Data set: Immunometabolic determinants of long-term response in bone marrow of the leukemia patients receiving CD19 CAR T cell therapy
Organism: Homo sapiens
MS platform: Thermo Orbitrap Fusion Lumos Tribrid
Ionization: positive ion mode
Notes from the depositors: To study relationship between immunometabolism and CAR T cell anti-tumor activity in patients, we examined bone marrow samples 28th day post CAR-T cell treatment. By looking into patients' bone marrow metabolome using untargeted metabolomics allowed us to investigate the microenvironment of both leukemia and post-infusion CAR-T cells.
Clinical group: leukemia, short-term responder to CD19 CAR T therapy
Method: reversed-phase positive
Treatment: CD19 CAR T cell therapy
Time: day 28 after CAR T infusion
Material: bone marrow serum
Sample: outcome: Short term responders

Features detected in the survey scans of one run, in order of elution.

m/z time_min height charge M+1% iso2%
600.468 10.51 1.4e6 - - -
586.434 10.51 1.1e6 - - -
292.888 10.51 1.0e6 - - -
293.886 10.51 7.2e5 - - -
144.957 10.52 5.5e6 - - -
799.531 10.52 1.2e6 - - -
101.012 10.52 1.0e6 - - -
798.527 10.52 9.3e5 - - -
114.017 10.53 9.3e5 - - -
494.713 10.53 6.4e5 - - -
144.982 10.54 4.8e6 - - -
512.416 10.54 1.8e6 1 28 -
556.442 10.54 1.6e6 1 36 -
586.936 10.54 9.1e5 - - -
659.482 10.54 8.7e5 2 78 -
228.232 10.55 5.0e6 - - -
442.272 10.55 4.1e6 2 65 -
508.340 10.55 2.2e6 - - -
777.537 10.55 6.6e5 - - -
190.999 10.56 4.7e6 - - -
221.616 10.56 4.1e6 - - -
178.287 10.56 3.9e6 - - -
571.371 10.56 3.6e6 2 67 -
331.712 10.56 3.1e6 - - -
441.772 10.56 2.9e6 - - -
222.115 10.56 2.2e6 - - -
570.871 10.56 2.1e6 - - -
559.370 10.56 1.8e6 2 77 -
190.001 10.56 1.6e6 - - -
331.213 10.56 1.5e6 - - -
540.535 10.56 1.4e6 - - -
584.377 10.56 1.4e6 - - -
211.206 10.56 1.3e6 - - -
722.497 10.56 1.1e6 - - -
285.243 10.56 1.1e6 - - -
823.531 10.56 1.0e6 - - -
509.336 10.56 8.9e5 - - -
583.371 10.56 7.3e5 - - -
507.365 10.56 6.6e5 - - -
266.139 10.56 6.3e5 - - -
468.389 10.57 1.9e6 1 33 -
334.912 10.57 1.1e6 - - -
583.874 10.57 1.0e6 - - -
812.536 10.57 9.4e5 - - -
122.096 10.58 2.3e6 - - -
208.015 10.58 1.2e6 - - -
794.605 10.58 1.0e6 - - -
812.614 10.58 8.5e5 - - -
491.374 10.58 8.3e5 - - -
293.885 10.58 8.0e5 - - -
397.332 10.58 7.3e5 - - -
442.389 10.58 6.4e5 - - -
268.246 10.59 3.2e6 - - -
424.363 10.59 1.6e6 - - -
710.515 10.59 7.6e5 - - -
400.764 10.59 6.7e5 - - -
380.337 10.60 9.1e5 - - -
464.313 10.60 9.0e5 - - -
350.290 10.60 8.6e5 - - -
166.989 10.61 1.1e6 - - -
824.035 10.61 1.0e6 - - -
637.468 10.61 7.7e5 - - -
162.967 10.63 1.5e6 - - -
101.012 10.63 1.1e6 - - -
884.494 10.63 9.6e5 - - -
501.394 10.63 9.3e5 - - -
615.455 10.63 7.8e5 - - -
394.316 10.63 7.1e5 - - -
428.338 10.63 7.1e5 - - -
813.685 10.63 7.1e5 - - -
178.289 10.64 3.7e6 - - -
570.355 10.64 3.0e6 1 34 -
812.033 10.64 1.3e6 1 48 -
408.247 10.65 7.1e5 - - -
185.989 10.66 6.8e5 - - -
112.520 10.67 1.2e6 - - -
363.310 10.67 7.7e5 - - -
766.534 10.67 6.9e5 - - -
319.284 10.68 3.8e6 1 15 -
336.311 10.68 2.9e6 - - -
364.342 10.68 1.7e6 - - -
341.266 10.68 1.7e6 - - -
223.064 10.68 1.3e6 - - -
389.342 10.68 8.9e5 - - -
178.287 10.69 4.1e6 - - -
371.101 10.69 1.7e6 - - -
463.131 10.69 1.6e6 - - -
297.083 10.69 1.0e6 - - -
372.238 10.69 6.5e5 - - -
123.080 10.70 3.5e6 - - -
336.150 10.70 3.2e6 - - -
467.373 10.70 2.3e6 - - -
337.147 10.70 1.9e6 - - -
767.578 10.70 1.3e6 1 48 -
449.363 10.70 1.3e6 - - -
489.356 10.70 8.4e5 - - -
228.232 10.72 1.2e6 - - -
603.273 10.72 7.7e5 - - -
693.928 10.72 6.4e5 - - -
766.536 10.73 7.6e5 - - -
748.317 10.73 6.4e5 - - -
302.141 10.74 1.5e6 2 61 -
796.584 10.74 7.6e5 - - -
824.537 10.74 6.6e5 - - -
123.080 10.75 3.9e6 - - -
122.096 10.75 3.4e6 - - -
568.337 10.75 2.1e6 - - -
301.642 10.75 1.9e6 - - -
702.535 10.75 1.0e6 - - -
748.517 10.75 9.9e5 - - -
693.423 10.75 9.5e5 - - -
746.563 10.75 8.8e5 - - -
745.516 10.75 7.8e5 - - -
125.090 10.75 7.5e5 - - -
352.321 10.76 1.3e6 - - -
493.389 10.76 7.0e5 - - -
335.279 10.76 6.7e5 - - -
736.509 10.77 9.8e5 - - -
123.080 10.78 3.8e6 - - -
614.484 10.78 3.5e6 - - -
206.605 10.78 3.5e6 - - -
206.106 10.78 2.8e6 - - -
263.237 10.78 2.8e6 - - -
597.386 10.78 2.0e6 2 85 -
383.744 10.78 1.9e6 - - -
190.999 10.78 1.9e6 - - -
412.202 10.78 1.0e6 - - -
596.887 10.78 9.1e5 - - -
763.526 10.78 9.0e5 - - -
467.787 10.78 8.4e5 - - -
569.341 10.78 7.9e5 - - -
757.522 10.78 6.8e5 - - -
813.684 10.78 6.7e5 - - -
658.510 10.79 1.9e6 1 46 -
383.244 10.79 1.6e6 - - -
585.386 10.79 1.2e6 - - -
570.458 10.80 3.6e6 1 37 -
112.520 10.80 1.2e6 - - -
386.165 10.81 1.5e6 - - -
385.167 10.81 1.2e6 - - -
550.387 10.82 1.1e6 - - -
654.332 10.83 4.9e6 - - -
482.405 10.83 4.5e6 - - -
823.532 10.83 7.4e5 - - -
752.558 10.83 6.7e5 - - -
526.431 10.84 4.1e6 1 33 -
367.189 10.84 2.0e6 - - -
800.035 10.84 6.7e5 - - -
812.538 10.85 9.1e5 2 92 -
369.186 10.85 7.4e5 - - -
438.379 10.86 3.5e6 1 26 -
483.408 10.86 1.4e6 - - -
209.013 10.86 7.0e5 - - -
436.254 10.86 6.8e5 - - -
379.321 10.86 6.6e5 - - -
466.410 10.87 9.9e5 - - -
443.334 10.87 9.8e5 - - -
427.303 10.88 3.1e6 - - -
394.353 10.88 1.9e6 - - -
387.310 10.88 1.7e6 - - -
378.358 10.88 1.1e6 - - -
422.384 10.88 1.0e6 - - -
333.300 10.88 9.8e5 - - -
460.204 10.88 7.3e5 - - -
123.080 10.89 4.6e6 - - -
350.327 10.89 1.6e6 - - -
355.283 10.89 8.8e5 - - -
432.296 10.89 8.0e5 - - -
766.574 10.90 3.0e6 - - -
112.519 10.90 1.5e6 - - -
498.346 10.90 1.2e6 - - -
566.570 10.90 1.2e6 - - -
488.285 10.90 8.6e5 - - -
696.475 10.90 7.8e5 - - -
531.408 10.90 6.8e5 - - -
472.290 10.90 6.5e5 - - -
161.970 10.90 6.5e5 - - -
896.463 10.91 1.7e6 - - -
679.448 10.91 1.4e6 - - -
325.201 10.91 6.5e5 - - -
352.178 10.92 2.5e6 - - -
361.167 10.92 2.5e6 - - -
362.166 10.92 2.3e6 - - -
692.482 10.92 1.0e6 - - -
762.590 10.92 7.6e5 - - -
724.505 10.93 1.2e6 1 67 -
354.174 10.93 8.8e5 - - -
742.512 10.93 7.0e5 - - -
123.080 10.94 4.7e6 - - -
178.290 10.94 3.7e6 - - -
360.238 10.94 1.3e6 - - -
824.034 10.94 9.8e5 - - -
704.491 10.94 9.6e5 - - -
519.325 10.94 6.9e5 - - -
430.244 10.94 6.5e5 - - -
701.986 10.94 6.3e5 - - -
178.288 10.96 4.3e6 - - -
565.567 10.96 2.5e6 - - -
426.394 10.96 1.9e6 - - -
381.336 10.96 1.8e6 - - -
